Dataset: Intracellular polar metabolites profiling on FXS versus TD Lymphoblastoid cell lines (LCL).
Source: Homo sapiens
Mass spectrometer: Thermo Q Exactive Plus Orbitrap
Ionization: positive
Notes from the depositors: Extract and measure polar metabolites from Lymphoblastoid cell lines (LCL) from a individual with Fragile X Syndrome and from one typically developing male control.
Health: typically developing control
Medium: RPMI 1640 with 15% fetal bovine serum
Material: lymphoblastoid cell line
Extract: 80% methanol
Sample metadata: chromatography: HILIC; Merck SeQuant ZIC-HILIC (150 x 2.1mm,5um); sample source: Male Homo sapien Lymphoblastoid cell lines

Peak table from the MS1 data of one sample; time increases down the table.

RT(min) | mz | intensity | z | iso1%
2.44 | 126.092 | 7.6e4 | - | -
2.44 | 277.105 | 7.4e4 | - | -
2.47 | 285.133 | 2.5e5 | - | -
2.47 | 232.227 | 2.5e5 | - | -
2.47 | 326.378 | 2.2e5 | - | -
2.47 | 526.222 | 1.8e5 | - | -
2.47 | 140.107 | 1.6e5 | - | -
2.47 | 274.201 | 1.4e5 | - | -
2.47 | 218.085 | 8.9e4 | - | -
2.47 | 400.244 | 8.7e4 | - | -
2.47 | 200.074 | 8.3e4 | - | -
2.47 | 454.329 | 8.1e4 | - | -
2.47 | 259.238 | 6.9e4 | - | -
2.47 | 343.113 | 6.2e4 | - | -
2.49 | 212.149 | 1.7e5 | - | -
2.49 | 370.203 | 1.4e5 | - | -
2.49 | 372.238 | 6.4e4 | - | -
2.52 | 330.191 | 3.1e5 | 1 | 18
2.52 | 307.115 | 1.5e5 | - | -
2.52 | 358.207 | 9.5e4 | - | -
2.52 | 184.133 | 9.2e4 | - | -
2.54 | 190.107 | 1.5e5 | - | -
2.54 | 454.293 | 1.0e5 | - | -
2.54 | 436.363 | 6.7e4 | - | -
2.54 | 154.086 | 5.5e4 | - | -
2.56 | 448.180 | 9.6e4 | - | -
2.56 | 134.071 | 7.6e4 | - | -
2.56 | 327.381 | 5.6e4 | - | -
2.56 | 145.097 | 5.1e4 | - | -
2.56 | 279.232 | 4.7e4 | - | -
2.56 | 87.094 | 3.7e4 | - | -
2.59 | 186.222 | 9.0e4 | - | -
2.59 | 325.233 | 7.0e4 | - | -
2.59 | 202.144 | 5.8e4 | - | -
2.59 | 188.165 | 4.3e4 | - | -
2.59 | 157.097 | 4.1e4 | - | -
2.61 | 227.175 | 1.7e5 | - | -
2.61 | 160.076 | 1.2e5 | - | -
2.61 | 104.104 | 9.2e4 | - | -
2.61 | 186.149 | 4.0e4 | - | -
